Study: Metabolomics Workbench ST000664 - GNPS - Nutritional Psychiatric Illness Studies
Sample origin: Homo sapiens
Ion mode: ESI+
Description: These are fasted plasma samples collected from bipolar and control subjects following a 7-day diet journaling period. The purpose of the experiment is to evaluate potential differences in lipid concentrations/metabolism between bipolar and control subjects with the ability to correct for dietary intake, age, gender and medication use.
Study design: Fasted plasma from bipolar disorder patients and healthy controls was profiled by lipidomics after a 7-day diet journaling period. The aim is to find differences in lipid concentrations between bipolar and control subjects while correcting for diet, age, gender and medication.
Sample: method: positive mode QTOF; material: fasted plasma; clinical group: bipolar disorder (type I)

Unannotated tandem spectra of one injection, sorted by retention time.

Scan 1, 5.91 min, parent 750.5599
184.074 24
703.572 9
750.560 100

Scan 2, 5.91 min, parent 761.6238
184.074 31
703.572 100
761.624 12

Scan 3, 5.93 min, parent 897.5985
184.073 20
703.573 100
897.599 18

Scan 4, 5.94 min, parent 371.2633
86.097 3
93.073 3
116.969 3
118.920 10
136.935 6
162.946 30
180.954 4
184.070 9
195.037 6
222.018 3
239.145 2
264.268 22
292.254 2
294.208 3
312.209 2
353.249 4
362.261 33
371.265 100

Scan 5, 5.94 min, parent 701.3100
166.062 4
184.073 100

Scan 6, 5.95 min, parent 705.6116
184.073 100
185.076 42
186.078 19
687.568 6

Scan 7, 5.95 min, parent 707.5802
184.073 17
185.075 10
186.078 12
187.081 4
188.084 1
689.580 1
705.577 1
707.582 100

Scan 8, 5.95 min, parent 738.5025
184.072 27
311.253 7
597.483 100
703.574 27
738.501 64

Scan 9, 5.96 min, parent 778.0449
146.982 22
184.075 77
185.080 14
573.488 4
595.456 50
595.494 15
719.464 100
719.541 18
726.563 27
756.537 65
756.571 15
757.547 66
757.579 20
758.529 18
758.560 48

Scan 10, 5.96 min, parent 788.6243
184.073 23
603.531 7
647.497 3
647.522 1
730.534 17
788.623 100

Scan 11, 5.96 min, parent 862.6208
264.267 26
502.496 13
520.505 88
538.514 15
804.549 13
844.608 100
862.616 89

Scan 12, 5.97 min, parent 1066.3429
184.075 22
542.484 12
666.462 9
666.501 6
703.568 100
704.568 50
704.614 5
725.551 89
726.568 37
806.546 16
806.579 5
1066.339 56

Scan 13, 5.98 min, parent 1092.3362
184.076 18
542.502 5
666.473 10
703.569 100
704.587 5
725.552 78
756.547 7
778.508 8
778.530 13
898.624 4
1092.325 36

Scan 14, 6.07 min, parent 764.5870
184.073 21
623.501 22
706.536 100

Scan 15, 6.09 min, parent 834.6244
184.073 21
689.495 5
776.575 100

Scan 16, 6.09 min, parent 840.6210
184.074 13
782.566 100
840.616 16

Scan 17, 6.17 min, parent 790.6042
184.074 16
732.549 100
790.602 15

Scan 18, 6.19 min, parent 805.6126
184.073 29
600.515 1
621.491 1
622.488 6
746.479 7
782.553 2
805.610 100

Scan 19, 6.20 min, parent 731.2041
184.073 100
185.076 22
186.077 5

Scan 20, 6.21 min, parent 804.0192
184.072 93
185.074 10
621.473 9
732.548 8
745.485 9
745.540 9
782.558 79
783.568 100
784.567 37

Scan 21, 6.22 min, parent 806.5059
86.098 4
125.000 10
184.073 100
184.963 7
496.338 7
550.326 4
803.974 21

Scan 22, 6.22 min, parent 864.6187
184.074 11
806.564 100
864.617 12

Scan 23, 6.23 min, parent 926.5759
184.073 11
732.551 100
926.574 25

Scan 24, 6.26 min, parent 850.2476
184.073 5
266.998 7
281.054 11
341.018 9
355.072 57
371.100 42
429.083 16
445.121 19
503.093 3
503.116 5
519.146 4
577.122 4
645.460 5
792.564 10
804.558 4
815.204 18
815.239 3
850.247 100

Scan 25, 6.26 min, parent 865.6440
184.073 11
806.566 7
807.569 100

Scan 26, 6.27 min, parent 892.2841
184.074 17
782.547 51
833.554 38
833.596 68
834.572 100
834.604 19

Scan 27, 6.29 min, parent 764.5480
184.073 5
579.532 35
623.501 100

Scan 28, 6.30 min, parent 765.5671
184.073 4
580.534 23
623.501 8
624.504 100
732.551 5

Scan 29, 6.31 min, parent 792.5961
184.073 52
185.076 7
758.562 10
759.568 11
760.570 4
782.563 47
783.569 100
784.571 90
785.575 30

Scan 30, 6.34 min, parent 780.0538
184.073 62
185.076 9
597.484 5
721.473 7
758.565 71
759.569 100
760.571 50

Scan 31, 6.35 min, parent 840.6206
184.073 13
782.565 100
840.615 15

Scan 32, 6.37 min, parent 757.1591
184.074 100
185.078 12
733.554 12
755.109 4

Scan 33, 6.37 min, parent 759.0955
86.098 4
125.000 9
184.073 100
185.076 15
756.127 5
757.130 5

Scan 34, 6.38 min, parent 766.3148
184.074 58
579.528 4
580.536 9
581.537 13
623.498 5
624.503 16
625.511 65
732.550 18
756.548 4
758.566 100

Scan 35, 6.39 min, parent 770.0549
184.073 34
579.532 19
580.537 100
581.540 33
597.483 9
598.490 5
721.480 13
722.481 8
752.545 5
758.567 73
759.572 60
760.578 6
770.057 8

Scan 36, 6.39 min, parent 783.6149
125.000 8
184.073 100
185.076 44
781.054 15

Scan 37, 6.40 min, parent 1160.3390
184.073 9
597.478 4
721.471 14
758.567 80
759.563 13
780.549 100
781.543 13
781.581 4
782.568 37
804.551 51
1160.337 43

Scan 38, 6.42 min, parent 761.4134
184.074 100
185.077 44
186.078 31
759.132 5

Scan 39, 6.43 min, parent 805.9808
184.073 100
185.077 5
622.489 8
746.479 7
747.491 4
782.562 5
783.571 11
784.577 47
785.584 57
786.586 15

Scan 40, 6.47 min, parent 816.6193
184.074 15
758.565 100
816.615 15

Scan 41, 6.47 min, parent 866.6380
184.074 11
808.582 100
866.633 15

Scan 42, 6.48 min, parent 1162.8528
184.073 16
758.565 100
759.571 44
781.540 4
782.568 34
783.570 19
784.582 51
785.583 20
808.581 28
809.585 15
1162.840 6

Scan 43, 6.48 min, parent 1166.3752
184.074 7
758.564 100
759.570 9
782.567 47
783.572 5
784.579 13
808.587 8

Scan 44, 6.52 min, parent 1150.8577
184.074 12
758.565 100
759.569 55
784.579 55
785.583 27

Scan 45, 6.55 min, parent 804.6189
184.074 45
621.482 22
745.475 19
746.562 100
782.563 13
783.568 17
784.576 60
785.585 11

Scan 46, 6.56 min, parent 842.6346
184.074 13
784.579 100
842.632 13

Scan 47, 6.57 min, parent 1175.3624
184.073 13
746.565 5
747.567 5
758.565 38
759.565 8
780.544 5
781.549 7
782.564 24
783.573 5
784.581 100
785.585 25
786.579 7
806.558 10
807.568 10
808.581 38
809.587 4
1175.351 14

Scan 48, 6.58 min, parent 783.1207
184.074 100
185.077 8

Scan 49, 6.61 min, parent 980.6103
184.073 8
784.583 7
785.585 26
786.588 100
980.614 33

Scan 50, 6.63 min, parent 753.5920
570.517 17
694.510 30
731.603 2
753.584 100

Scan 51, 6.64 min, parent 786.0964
125.000 4
184.073 100
185.076 21

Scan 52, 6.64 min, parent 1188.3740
184.073 11
758.561 5
766.569 13
767.576 4
772.576 7
773.588 5
782.568 6
784.581 100
785.583 29
786.591 7
792.578 5
806.565 16
807.560 15
808.578 46
809.587 11
810.598 7

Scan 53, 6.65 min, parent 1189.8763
184.072 14
758.567 5
766.570 11
767.563 4
767.591 4
784.581 100
785.584 66
786.589 20
787.587 8
796.586 4
806.564 6
808.572 18
809.578 20
810.587 46
811.604 20

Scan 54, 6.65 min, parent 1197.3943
184.072 22
742.566 16
766.568 98
767.574 46
768.571 15
783.566 4
784.581 100
785.580 37
786.598 15
792.585 22
806.559 5
808.582 41
809.577 45
810.592 49
811.588 5
834.588 6

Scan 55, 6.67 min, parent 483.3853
77.006 1
81.071 1
89.059 1
115.020 2
117.037 23
143.085 1
177.106 2
199.117 6
270.281 2
283.170 4
284.185 2
409.349 30
427.358 15
466.371 2
478.331 2
483.387 100

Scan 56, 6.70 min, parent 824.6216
184.073 16
766.571 100
824.614 28

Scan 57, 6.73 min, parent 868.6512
184.073 11
810.596 100
868.644 16

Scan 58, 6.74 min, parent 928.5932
184.073 12
734.564 100
928.593 21

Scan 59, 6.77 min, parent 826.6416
184.073 14
768.586 100
826.641 17

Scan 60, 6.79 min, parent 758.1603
184.074 100

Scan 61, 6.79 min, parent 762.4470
125.000 6
184.073 100
185.076 51
186.078 25
760.138 11

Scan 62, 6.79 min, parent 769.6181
184.073 33
185.076 6
760.580 100
761.584 92
762.588 8

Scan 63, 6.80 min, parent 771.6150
184.073 46
185.076 6
599.499 11
723.485 21
760.581 100
761.581 19
762.600 7
763.590 10
764.594 5

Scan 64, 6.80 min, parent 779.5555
184.074 3
478.323 13
504.341 14
523.316 1
577.514 5
578.513 1
596.550 3
638.433 3
651.435 5
651.933 3
666.276 1
720.539 2
739.473 1
760.587 8
761.577 1
762.576 1
777.055 1
779.555 100

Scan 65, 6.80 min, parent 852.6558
184.073 12
794.601 100
852.664 12

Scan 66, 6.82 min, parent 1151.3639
184.073 8
723.488 9
760.580 94
761.586 11
782.562 100
783.567 10
1151.356 24

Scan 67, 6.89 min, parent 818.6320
184.074 15
760.581 100
818.623 22

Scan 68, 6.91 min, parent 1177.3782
184.074 21
758.566 9
760.581 100
761.585 35
762.586 9
782.565 46
783.566 33
784.573 24
786.598 28
787.598 7
808.578 23
810.595 43
811.600 21
812.602 5
832.574 18
833.586 20
834.594 38
1177.370 59

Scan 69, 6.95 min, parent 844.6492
184.074 13
786.597 100
844.649 15

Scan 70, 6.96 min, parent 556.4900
257.211 6
283.224 15
285.242 23
311.259 21
313.272 14
339.288 5
521.451 100
539.471 4
556.496 24

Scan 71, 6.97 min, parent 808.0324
184.073 52
185.076 6
625.517 4
749.502 6
786.597 82
787.598 100
788.603 33

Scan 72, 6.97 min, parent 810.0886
125.000 4
184.073 100
807.992 8

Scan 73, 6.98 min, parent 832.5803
146.982 1
184.073 3
627.533 2
649.513 16
773.505 17
774.601 2
810.594 4
811.597 3
832.578 100

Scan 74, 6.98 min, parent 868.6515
184.073 10
810.596 100
868.650 14
